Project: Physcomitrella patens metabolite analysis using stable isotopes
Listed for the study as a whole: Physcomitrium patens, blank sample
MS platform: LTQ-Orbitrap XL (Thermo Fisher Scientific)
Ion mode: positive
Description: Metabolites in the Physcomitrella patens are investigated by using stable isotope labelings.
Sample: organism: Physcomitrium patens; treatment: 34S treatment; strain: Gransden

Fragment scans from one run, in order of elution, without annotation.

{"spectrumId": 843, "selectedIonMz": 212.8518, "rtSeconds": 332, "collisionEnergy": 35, "m_z": [94.996,126.924,129.087,196.171], "i": [39,100,15,36]}

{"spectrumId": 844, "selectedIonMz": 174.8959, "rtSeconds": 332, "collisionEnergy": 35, "m_z": [156.912], "i": [100]}

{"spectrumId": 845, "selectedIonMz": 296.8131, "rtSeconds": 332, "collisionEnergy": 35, "m_z": [212.913], "i": [100]}

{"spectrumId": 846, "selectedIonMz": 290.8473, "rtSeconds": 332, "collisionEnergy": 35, "m_z": [122.961,206.876], "i": [3,100]}

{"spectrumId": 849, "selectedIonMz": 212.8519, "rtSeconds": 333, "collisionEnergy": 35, "m_z": [95.087,126.889,143.076,181.227,194.856,196.096], "i": [26,24,41,16,9,100]}

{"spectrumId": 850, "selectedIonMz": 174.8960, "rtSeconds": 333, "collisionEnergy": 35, "m_z": [156.910], "i": [100]}

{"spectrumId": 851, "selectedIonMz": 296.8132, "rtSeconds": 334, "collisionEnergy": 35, "m_z": [212.885], "i": [100]}

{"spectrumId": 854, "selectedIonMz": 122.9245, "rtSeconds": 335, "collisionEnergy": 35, "m_z": [104.043], "i": [100]}

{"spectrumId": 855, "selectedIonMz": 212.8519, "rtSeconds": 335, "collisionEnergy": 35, "m_z": [126.959,156.892,195.053,196.145], "i": [91,7,100,57]}

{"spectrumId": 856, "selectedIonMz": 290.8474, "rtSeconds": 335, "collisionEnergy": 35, "m_z": [206.944], "i": [100]}

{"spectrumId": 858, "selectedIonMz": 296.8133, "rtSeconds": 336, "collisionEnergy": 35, "m_z": [212.854], "i": [100]}

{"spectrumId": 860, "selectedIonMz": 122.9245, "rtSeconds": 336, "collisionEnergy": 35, "m_z": [94.060], "i": [100]}

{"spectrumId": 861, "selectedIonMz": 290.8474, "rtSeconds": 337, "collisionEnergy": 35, "m_z": [122.907,206.835], "i": [3,100]}

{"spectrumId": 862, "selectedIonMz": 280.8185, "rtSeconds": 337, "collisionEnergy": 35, "m_z": [112.874,122.961,196.820,206.976], "i": [100,4,80,3]}

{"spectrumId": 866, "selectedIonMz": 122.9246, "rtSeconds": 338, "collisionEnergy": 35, "m_z": [105.071], "i": [100]}

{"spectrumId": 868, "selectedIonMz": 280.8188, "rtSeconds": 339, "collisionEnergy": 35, "m_z": [112.871,122.958,196.817,204.991,206.883], "i": [100,5,79,5,6]}

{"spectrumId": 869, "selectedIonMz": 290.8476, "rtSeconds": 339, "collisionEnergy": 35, "m_z": [123.061,206.860], "i": [3,100]}

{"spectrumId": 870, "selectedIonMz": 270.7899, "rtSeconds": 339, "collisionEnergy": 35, "m_z": [112.869], "i": [100]}

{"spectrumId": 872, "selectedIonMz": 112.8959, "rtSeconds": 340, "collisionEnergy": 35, "m_z": [72.130,86.135], "i": [58,100]}

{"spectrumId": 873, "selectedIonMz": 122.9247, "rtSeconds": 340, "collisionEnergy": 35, "m_z": [82.281,95.189], "i": [100,97]}

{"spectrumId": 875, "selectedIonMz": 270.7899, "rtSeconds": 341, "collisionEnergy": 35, "m_z": [112.844], "i": [100]}

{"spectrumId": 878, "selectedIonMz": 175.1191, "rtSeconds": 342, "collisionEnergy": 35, "m_z": [60.013,70.075,112.139,114.081,115.987,130.066,131.175,157.087,158.132,159.177], "i": [48,9,6,5,58,37,3,75,100,8]}

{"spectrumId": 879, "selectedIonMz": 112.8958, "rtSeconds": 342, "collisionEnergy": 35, "m_z": [71.377,85.114], "i": [45,100]}

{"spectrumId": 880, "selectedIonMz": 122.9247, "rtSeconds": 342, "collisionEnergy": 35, "m_z": [81.012,82.067,95.103,97.154,106.240], "i": [100,81,18,7,32]}

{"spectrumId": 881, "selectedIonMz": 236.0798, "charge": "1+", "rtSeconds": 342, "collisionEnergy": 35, "m_z": [86.055,133.061,149.071,177.139,192.052], "i": [4,4,100,25,62]}

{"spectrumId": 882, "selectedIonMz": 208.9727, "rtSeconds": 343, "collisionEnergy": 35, "m_z": [124.881,191.000,191.998], "i": [3,59,100]}

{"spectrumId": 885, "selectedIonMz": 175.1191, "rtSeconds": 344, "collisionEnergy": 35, "m_z": [60.012,70.035,112.112,114.114,115.981,130.072,157.058,158.084], "i": [54,8,9,6,60,39,73,100]}

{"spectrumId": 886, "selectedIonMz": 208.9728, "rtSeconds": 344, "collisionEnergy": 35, "m_z": [190.971,192.028], "i": [55,100]}

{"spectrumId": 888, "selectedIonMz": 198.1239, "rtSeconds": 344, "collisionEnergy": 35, "m_z": [95.000,154.143], "i": [5,100]}

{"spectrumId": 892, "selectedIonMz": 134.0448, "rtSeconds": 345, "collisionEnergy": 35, "m_z": [87.988,115.971], "i": [37,100]}

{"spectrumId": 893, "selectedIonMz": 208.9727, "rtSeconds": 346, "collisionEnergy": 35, "m_z": [190.921,192.003], "i": [56,100]}

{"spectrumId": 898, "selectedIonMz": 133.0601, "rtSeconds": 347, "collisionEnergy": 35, "m_z": [81.078,86.996,88.082,99.970,111.891,113.072,115.983,122.113,123.078,124.059], "i": [14,100,4,3,4,14,5,21,53,44]}

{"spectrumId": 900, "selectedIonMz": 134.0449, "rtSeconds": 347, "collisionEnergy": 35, "m_z": [87.985,116.003,123.126], "i": [37,100,5]}

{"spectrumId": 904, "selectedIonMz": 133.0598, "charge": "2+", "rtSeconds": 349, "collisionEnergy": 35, "m_z": [81.087,87.008,113.062,117.970,122.026,123.058,124.176,143.023,144.052,235.216], "i": [23,87,25,9,35,87,100,30,68,26]}

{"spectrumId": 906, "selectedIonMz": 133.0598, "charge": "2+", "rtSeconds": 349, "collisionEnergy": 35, "m_z": [88.090,115.962,123.093,124.373,144.022,145.070], "i": [34,100,8,12,3,3]}

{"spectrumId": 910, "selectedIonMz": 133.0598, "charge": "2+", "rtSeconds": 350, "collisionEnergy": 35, "m_z": [81.039,86.997,112.996,117.973,122.055,123.100,124.014,143.011,144.040,235.106], "i": [27,37,28,18,38,100,77,27,68,28]}

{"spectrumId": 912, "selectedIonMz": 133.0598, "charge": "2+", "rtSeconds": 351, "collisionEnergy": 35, "m_z": [88.027,115.965,122.028,123.074,124.344,125.055,144.081,145.029,146.026], "i": [35,100,4,11,15,3,5,5,4]}

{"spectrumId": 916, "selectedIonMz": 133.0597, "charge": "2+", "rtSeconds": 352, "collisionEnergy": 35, "m_z": [81.019,87.090,113.100,118.128,122.103,123.063,124.031,142.982,144.032,235.118], "i": [27,29,22,10,40,100,87,32,75,28]}

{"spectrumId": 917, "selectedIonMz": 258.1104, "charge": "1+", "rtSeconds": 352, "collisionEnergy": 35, "m_z": [104.050], "i": [100]}

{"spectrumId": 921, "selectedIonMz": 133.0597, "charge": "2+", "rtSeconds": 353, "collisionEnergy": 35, "m_z": [81.141,87.135,113.056,118.022,122.012,123.069,124.167,143.010,144.134,235.270], "i": [33,13,18,12,37,93,100,37,76,26]}

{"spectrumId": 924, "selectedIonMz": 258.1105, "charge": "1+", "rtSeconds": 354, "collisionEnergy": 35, "m_z": [104.103], "i": [100]}

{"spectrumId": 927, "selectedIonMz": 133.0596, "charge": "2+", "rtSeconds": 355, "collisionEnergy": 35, "m_z": [80.968,87.078,113.031,118.130,122.114,123.107,124.095,143.059,144.016,235.124], "i": [26,14,28,13,34,100,93,34,81,25]}

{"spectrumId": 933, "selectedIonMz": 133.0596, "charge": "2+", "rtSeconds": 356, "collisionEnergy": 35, "m_z": [81.028,87.026,113.123,122.100,123.085,124.018,124.740,142.975,144.066,235.232], "i": [25,13,26,37,100,87,17,38,72,31]}

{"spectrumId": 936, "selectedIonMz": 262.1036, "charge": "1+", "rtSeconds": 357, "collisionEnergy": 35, "m_z": [87.044,133.073], "i": [6,100]}

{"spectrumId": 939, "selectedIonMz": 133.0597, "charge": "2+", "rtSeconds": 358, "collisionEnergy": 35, "m_z": [81.068,87.057,112.890,118.162,122.071,123.079,124.024,143.000,144.018,235.137], "i": [25,25,33,14,41,100,100,33,68,35]}

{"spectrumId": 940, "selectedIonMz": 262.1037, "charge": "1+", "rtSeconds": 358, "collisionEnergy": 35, "m_z": [133.071,245.192], "i": [100,4]}

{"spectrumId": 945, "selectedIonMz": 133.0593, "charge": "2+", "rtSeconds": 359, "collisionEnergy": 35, "m_z": [81.060,87.067,113.079,118.035,122.086,123.115,124.092,142.987,144.047,235.175], "i": [22,34,20,11,30,91,100,28,70,24]}

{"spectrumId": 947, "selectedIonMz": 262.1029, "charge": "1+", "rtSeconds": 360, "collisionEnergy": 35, "m_z": [87.057,133.070,245.147], "i": [6,100,3]}

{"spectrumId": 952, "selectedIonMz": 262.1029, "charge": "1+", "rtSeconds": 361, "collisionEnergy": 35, "m_z": [87.028,133.066], "i": [6,100]}

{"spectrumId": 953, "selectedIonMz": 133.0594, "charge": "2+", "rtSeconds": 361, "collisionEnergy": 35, "m_z": [81.017,87.031,113.100,118.158,122.081,123.078,124.135,142.949,144.080,235.191], "i": [14,100,15,5,18,50,45,17,39,15]}

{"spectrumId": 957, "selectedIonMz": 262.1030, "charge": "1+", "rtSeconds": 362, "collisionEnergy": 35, "m_z": [87.109,133.042], "i": [6,100]}

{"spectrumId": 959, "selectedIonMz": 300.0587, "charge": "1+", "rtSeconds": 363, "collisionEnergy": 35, "m_z": [171.057,282.076,283.070], "i": [100,50,8]}

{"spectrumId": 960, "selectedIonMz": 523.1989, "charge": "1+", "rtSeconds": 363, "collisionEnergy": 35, "m_z": [262.105], "i": [100]}

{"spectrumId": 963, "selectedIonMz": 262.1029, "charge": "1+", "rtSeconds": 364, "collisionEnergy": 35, "m_z": [87.104,133.046], "i": [6,100]}

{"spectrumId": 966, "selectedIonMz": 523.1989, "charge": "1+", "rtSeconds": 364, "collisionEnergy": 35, "m_z": [262.084], "i": [100]}

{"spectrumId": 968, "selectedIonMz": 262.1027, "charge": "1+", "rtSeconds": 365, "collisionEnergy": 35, "m_z": [86.988,133.018,134.063,245.120], "i": [6,100,4,3]}

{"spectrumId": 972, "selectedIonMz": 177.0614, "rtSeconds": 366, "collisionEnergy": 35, "m_z": [61.001,133.979], "i": [26,100]}

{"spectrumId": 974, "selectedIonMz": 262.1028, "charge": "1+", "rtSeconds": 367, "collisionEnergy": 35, "m_z": [87.028,133.037,134.163,245.164], "i": [6,100,5,4]}

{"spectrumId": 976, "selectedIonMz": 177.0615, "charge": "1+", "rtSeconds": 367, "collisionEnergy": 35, "m_z": [60.956,133.989], "i": [27,100]}

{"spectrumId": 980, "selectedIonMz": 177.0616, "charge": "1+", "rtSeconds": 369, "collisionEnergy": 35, "m_z": [60.993,134.007], "i": [29,100]}

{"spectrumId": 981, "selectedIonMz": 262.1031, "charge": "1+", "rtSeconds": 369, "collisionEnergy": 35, "m_z": [87.115,133.055,245.136], "i": [6,100,4]}

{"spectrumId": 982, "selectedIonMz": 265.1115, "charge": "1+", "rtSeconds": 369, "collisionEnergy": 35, "m_z": [122.013,144.010,149.110,156.067], "i": [100,51,13,3]}

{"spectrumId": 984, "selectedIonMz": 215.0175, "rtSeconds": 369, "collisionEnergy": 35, "m_z": [98.964,155.015], "i": [100,18]}

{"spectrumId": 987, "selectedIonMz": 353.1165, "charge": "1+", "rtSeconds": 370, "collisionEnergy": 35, "m_z": [134.095,177.140], "i": [4,100]}

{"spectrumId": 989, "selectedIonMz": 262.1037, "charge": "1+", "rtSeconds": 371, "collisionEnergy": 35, "m_z": [87.038,133.059,245.145], "i": [5,100,3]}

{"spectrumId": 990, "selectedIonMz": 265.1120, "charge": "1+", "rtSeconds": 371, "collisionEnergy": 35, "m_z": [122.061,144.051,149.068,156.069], "i": [100,55,12,3]}

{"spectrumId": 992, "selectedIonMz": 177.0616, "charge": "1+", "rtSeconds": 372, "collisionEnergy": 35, "m_z": [60.995,133.968,135.098], "i": [27,100,3]}

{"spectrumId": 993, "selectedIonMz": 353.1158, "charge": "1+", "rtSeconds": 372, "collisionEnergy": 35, "m_z": [134.105,177.029], "i": [4,100]}

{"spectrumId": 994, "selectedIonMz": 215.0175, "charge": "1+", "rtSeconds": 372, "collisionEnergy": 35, "m_z": [98.947,154.999], "i": [100,17]}

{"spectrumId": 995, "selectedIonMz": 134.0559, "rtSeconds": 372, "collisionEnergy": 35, "m_z": [61.005,88.033,90.964,116.095,116.992], "i": [79,7,65,12,100]}

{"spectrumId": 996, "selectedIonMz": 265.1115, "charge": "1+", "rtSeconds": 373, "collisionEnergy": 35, "m_z": [122.064,144.073,149.098,156.143], "i": [100,56,15,3]}

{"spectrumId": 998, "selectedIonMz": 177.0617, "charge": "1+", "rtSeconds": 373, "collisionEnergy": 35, "m_z": [61.037,133.991,135.107], "i": [29,100,4]}

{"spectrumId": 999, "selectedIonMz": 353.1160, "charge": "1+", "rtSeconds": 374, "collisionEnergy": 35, "m_z": [134.016,177.141], "i": [4,100]}

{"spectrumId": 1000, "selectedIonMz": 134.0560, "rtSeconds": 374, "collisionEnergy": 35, "m_z": [61.021,88.112,90.963,116.027,116.991], "i": [77,6,63,8,100]}

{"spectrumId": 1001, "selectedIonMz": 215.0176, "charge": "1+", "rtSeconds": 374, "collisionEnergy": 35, "m_z": [98.931,154.932,171.966], "i": [100,18,3]}

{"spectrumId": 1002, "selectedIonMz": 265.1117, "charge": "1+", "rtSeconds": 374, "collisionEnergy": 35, "m_z": [122.075,144.028,149.118], "i": [100,54,15]}

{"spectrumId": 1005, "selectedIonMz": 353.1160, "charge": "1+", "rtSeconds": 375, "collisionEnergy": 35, "m_z": [134.101,177.178], "i": [4,100]}

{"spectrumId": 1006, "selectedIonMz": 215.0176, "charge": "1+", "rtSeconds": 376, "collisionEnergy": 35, "m_z": [98.937,154.943], "i": [100,18]}

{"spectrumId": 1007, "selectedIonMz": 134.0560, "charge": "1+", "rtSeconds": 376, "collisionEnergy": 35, "m_z": [60.991,88.013,91.076,116.128,117.008], "i": [85,10,64,13,100]}

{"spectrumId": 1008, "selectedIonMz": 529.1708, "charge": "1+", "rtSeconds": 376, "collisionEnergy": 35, "m_z": [251.178,275.231,285.135,367.030,386.291,406.030,408.274,509.149,510.033,511.303], "i": [18,27,18,30,36,25,100,16,20,23]}

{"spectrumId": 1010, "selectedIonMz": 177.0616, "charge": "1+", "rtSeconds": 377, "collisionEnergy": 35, "m_z": [61.060,133.975], "i": [24,100]}

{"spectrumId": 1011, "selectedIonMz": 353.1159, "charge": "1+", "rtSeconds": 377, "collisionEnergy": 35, "m_z": [134.100,177.035,309.196], "i": [4,100,4]}

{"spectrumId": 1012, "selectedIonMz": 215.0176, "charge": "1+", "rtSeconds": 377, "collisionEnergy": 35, "m_z": [98.914,155.024], "i": [100,18]}

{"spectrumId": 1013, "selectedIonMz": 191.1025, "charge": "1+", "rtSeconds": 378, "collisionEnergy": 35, "m_z": [62.018,173.081,174.074], "i": [28,100,37]}

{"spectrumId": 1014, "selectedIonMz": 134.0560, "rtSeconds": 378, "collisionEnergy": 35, "m_z": [61.022,88.064,90.966,116.994], "i": [84,20,66,100]}

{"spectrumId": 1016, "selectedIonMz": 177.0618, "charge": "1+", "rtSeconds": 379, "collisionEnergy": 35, "m_z": [61.001,132.052,133.991], "i": [26,3,100]}

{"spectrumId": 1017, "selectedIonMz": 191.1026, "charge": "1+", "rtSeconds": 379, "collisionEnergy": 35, "m_z": [62.024,173.105,174.139], "i": [27,100,38]}

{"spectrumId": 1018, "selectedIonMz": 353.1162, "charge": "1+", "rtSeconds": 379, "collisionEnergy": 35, "m_z": [134.026,177.031,309.123], "i": [6,100,23]}

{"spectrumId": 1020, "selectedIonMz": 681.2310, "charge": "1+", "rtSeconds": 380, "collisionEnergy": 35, "m_z": [324.864,486.108,486.918,500.089,500.788,503.899,504.660,564.032,564.793,662.903], "i": [100,11,23,20,91,10,44,19,33,24]}

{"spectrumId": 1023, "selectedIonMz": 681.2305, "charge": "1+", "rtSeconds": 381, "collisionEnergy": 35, "m_z": [324.233,324.994,486.188,486.903,500.185,500.952,504.138,504.866,564.786,662.862], "i": [14,99,10,21,42,100,27,25,35,26]}

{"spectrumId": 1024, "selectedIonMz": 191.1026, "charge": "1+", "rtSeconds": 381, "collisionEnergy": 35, "m_z": [62.073,173.076,174.066], "i": [28,100,41]}

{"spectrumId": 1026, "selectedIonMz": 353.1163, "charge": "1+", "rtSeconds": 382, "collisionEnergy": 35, "m_z": [134.158,177.057,188.083,309.175], "i": [5,100,6,67]}

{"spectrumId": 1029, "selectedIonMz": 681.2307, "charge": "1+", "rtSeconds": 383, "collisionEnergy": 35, "m_z": [325.079,384.839,486.677,500.011,500.801,503.846,504.602,564.266,564.941,662.761], "i": [100,10,22,22,94,19,31,19,26,19]}

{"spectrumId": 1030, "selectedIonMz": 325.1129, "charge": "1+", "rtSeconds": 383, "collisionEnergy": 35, "m_z": [97.111,127.030,145.051,162.906,247.176,258.919,271.056,288.213,288.924,307.075], "i": [15,60,76,97,10,28,15,11,100,22]}

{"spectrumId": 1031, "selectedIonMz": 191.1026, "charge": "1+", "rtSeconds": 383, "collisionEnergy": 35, "m_z": [62.035,173.072,174.097], "i": [27,100,40]}

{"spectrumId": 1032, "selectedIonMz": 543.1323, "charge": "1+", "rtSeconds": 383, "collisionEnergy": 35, "m_z": [363.084,381.221,417.322,498.238,499.433,524.149], "i": [100,80,12,16,9,4]}

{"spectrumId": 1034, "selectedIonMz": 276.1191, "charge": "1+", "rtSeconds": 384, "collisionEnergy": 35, "m_z": [130.001,147.062,148.160], "i": [33,100,6]}

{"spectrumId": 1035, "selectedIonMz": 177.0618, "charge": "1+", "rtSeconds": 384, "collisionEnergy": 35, "m_z": [60.997,134.033], "i": [24,100]}

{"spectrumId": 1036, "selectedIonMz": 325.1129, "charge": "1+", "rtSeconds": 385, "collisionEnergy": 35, "m_z": [97.079,127.123,144.949,162.919,246.942,258.930,271.097,288.325,289.055,306.800], "i": [10,45,61,82,11,22,22,28,100,26]}

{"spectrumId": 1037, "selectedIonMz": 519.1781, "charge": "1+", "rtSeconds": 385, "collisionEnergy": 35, "m_z": [177.035], "i": [100]}
